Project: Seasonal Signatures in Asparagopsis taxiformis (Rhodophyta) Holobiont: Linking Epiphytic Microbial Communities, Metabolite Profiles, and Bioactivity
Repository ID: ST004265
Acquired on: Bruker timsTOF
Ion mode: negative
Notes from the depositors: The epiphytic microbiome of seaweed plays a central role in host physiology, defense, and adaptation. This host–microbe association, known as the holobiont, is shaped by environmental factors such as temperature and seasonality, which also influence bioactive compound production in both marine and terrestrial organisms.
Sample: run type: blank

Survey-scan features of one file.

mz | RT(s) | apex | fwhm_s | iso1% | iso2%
441.2627 | 614 | 9.0e3 | 86 | - | -
465.3074 | 614 | 4.6e3 | 69 | - | -
392.3116 | 614 | 3.6e3 | 75 | - | -
886.5586 | 614 | 1.7e3 | 17 | - | -
365.3427 | 616 | 1.6e3 | 9 | - | -
405.0371 | 616 | 1.6e3 | 17 | - | -
395.3894 | 618 | 7.9e3 | 36 | 29 | -
351.2031 | 618 | 4.3e3 | 118 | - | -
411.1696 | 618 | 2.3e3 | 106 | - | -
833.3270 | 618 | 1.6e3 | 34 | - | -
389.3092 | 619 | 2.6e5 | 81 | 28 | 7
375.2937 | 619 | 1.0e5 | 73 | 29 | 6
686.3085 | 619 | 6.8e4 | 15 | - | -
700.3239 | 619 | 3.8e4 | 17 | 31 | -
365.2649 | 619 | 7.1e3 | 73 | 27 | -
332.2951 | 619 | 2.4e3 | 9 | - | -
496.2815 | 619 | 2.4e3 | 15 | - | -
476.2759 | 619 | 2.3e3 | 24 | - | -
391.0209 | 619 | 2.0e3 | 19 | - | -
761.5781 | 621 | 1.9e3 | 37 | - | -
216.8331 | 623 | 4.2e3 | 124 | - | -
663.4874 | 625 | 6.2e3 | 98 | 57 | -
585.5279 | 625 | 1.6e3 | 32 | - | -
449.2944 | 627 | 6.2e4 | 105 | - | -
218.8310 | 627 | 1.9e3 | 144 | - | -
519.3906 | 629 | 3.5e5 | 98 | 37 | 13
816.6390 | 629 | 2.7e3 | 11 | - | -
489.3806 | 629 | 1.5e3 | 36 | - | -
837.5730 | 631 | 3.3e4 | 17 | 52 | 15
813.5284 | 631 | 2.2e4 | 15 | 51 | 39
823.5572 | 631 | 2.1e4 | 19 | 46 | 16
761.5425 | 631 | 1.3e4 | 15 | 46 | 17
737.4972 | 631 | 8.2e3 | 15 | 43 | 44
668.3184 | 631 | 8.0e3 | 9 | 34 | -
682.3337 | 631 | 4.6e3 | 11 | - | -
777.5515 | 631 | 3.9e3 | 19 | 42 | -
367.2621 | 631 | 2.7e3 | 83 | - | -
329.2884 | 633 | 1.3e5 | 45 | 25 | -
747.5266 | 633 | 7.7e3 | 15 | 53 | 22
874.5193 | 633 | 4.0e3 | 32 | 60 | 47
736.2891 | 633 | 3.2e3 | 9 | - | -
344.2803 | 633 | 2.7e3 | 11 | - | -
171.1028 | 633 | 1.8e3 | 76 | - | -
468.2346 | 633 | 1.7e3 | 59 | - | -
671.4895 | 636 | 2.3e3 | 9 | - | -
326.2705 | 638 | 7.7e3 | 13 | 34 | -
734.3097 | 638 | 4.0e3 | 15 | - | -
328.2860 | 638 | 3.5e3 | 13 | - | -
282.2806 | 638 | 2.5e3 | 17 | - | -
710.2639 | 638 | 2.4e3 | 25 | - | -
339.2362 | 638 | 1.9e3 | 106 | - | -
199.1705 | 638 | 1.8e3 | 74 | - | -
732.3289 | 638 | 1.7e3 | 17 | - | -
840.4776 | 638 | 1.6e3 | 30 | - | -
112.9856 | 640 | 2.5e4 | 152 | - | -
898.5625 | 640 | 2.4e3 | 30 | 51 | -
746.3463 | 640 | 2.3e3 | 23 | - | -
523.3376 | 640 | 1.5e3 | 57 | - | -
404.3279 | 640 | 1.5e3 | 45 | - | -
547.4220 | 642 | 9.5e3 | 89 | - | -
409.3118 | 642 | 5.0e3 | 11 | - | -
732.2950 | 642 | 4.1e3 | 8 | - | -
751.5372 | 642 | 2.0e3 | 34 | - | -
549.4224 | 642 | 1.9e3 | 73 | - | -
487.3651 | 642 | 1.5e3 | 38 | - | -
785.6691 | 644 | 3.0e4 | 66 | - | -
715.6093 | 644 | 1.3e4 | 69 | - | -
787.6716 | 644 | 8.8e3 | 64 | - | -
182.9888 | 644 | 4.7e3 | 171 | - | -
527.4471 | 644 | 4.4e3 | 42 | - | -
537.3947 | 644 | 4.2e3 | 77 | 37 | -
717.6086 | 644 | 3.8e3 | 61 | - | -
550.3856 | 644 | 3.2e3 | 73 | - | -
613.3286 | 644 | 2.9e3 | 61 | - | -
365.2186 | 644 | 2.8e3 | 76 | - | -
237.0986 | 644 | 2.7e3 | 88 | - | -
718.5818 | 644 | 2.4e3 | 41 | - | -
864.5203 | 644 | 1.8e3 | 38 | - | -
129.0559 | 644 | 1.5e3 | 17 | - | -
654.3027 | 646 | 5.5e4 | 9 | 32 | -
593.3737 | 646 | 3.1e4 | 56 | 45 | 21
162.9826 | 646 | 1.7e4 | 8 | - | -
409.0119 | 646 | 1.0e4 | 15 | - | -
729.6251 | 646 | 8.0e3 | 47 | 63 | 28
534.3029 | 646 | 6.3e3 | 8 | - | -
221.0672 | 646 | 5.2e3 | 66 | - | -
578.2689 | 646 | 4.3e3 | 15 | - | -
719.5505 | 646 | 4.1e3 | 37 | - | -
403.3247 | 646 | 4.0e3 | 91 | - | -
718.6002 | 646 | 2.6e3 | 41 | - | -
514.3607 | 646 | 2.4e3 | 91 | - | -
884.5471 | 646 | 2.1e3 | 32 | 58 | -
562.4403 | 646 | 2.0e3 | 56 | - | -
659.2946 | 646 | 2.0e3 | 17 | - | -
311.2958 | 646 | 1.7e3 | 8 | - | -
718.3147 | 648 | 8.1e5 | 15 | 31 | 6
701.5938 | 648 | 6.2e5 | 45 | 52 | 19
704.2991 | 648 | 4.0e5 | 15 | 32 | 5
473.3851 | 648 | 3.8e5 | 65 | 36 | 11
533.4063 | 648 | 2.7e5 | 56 | 42 | 14
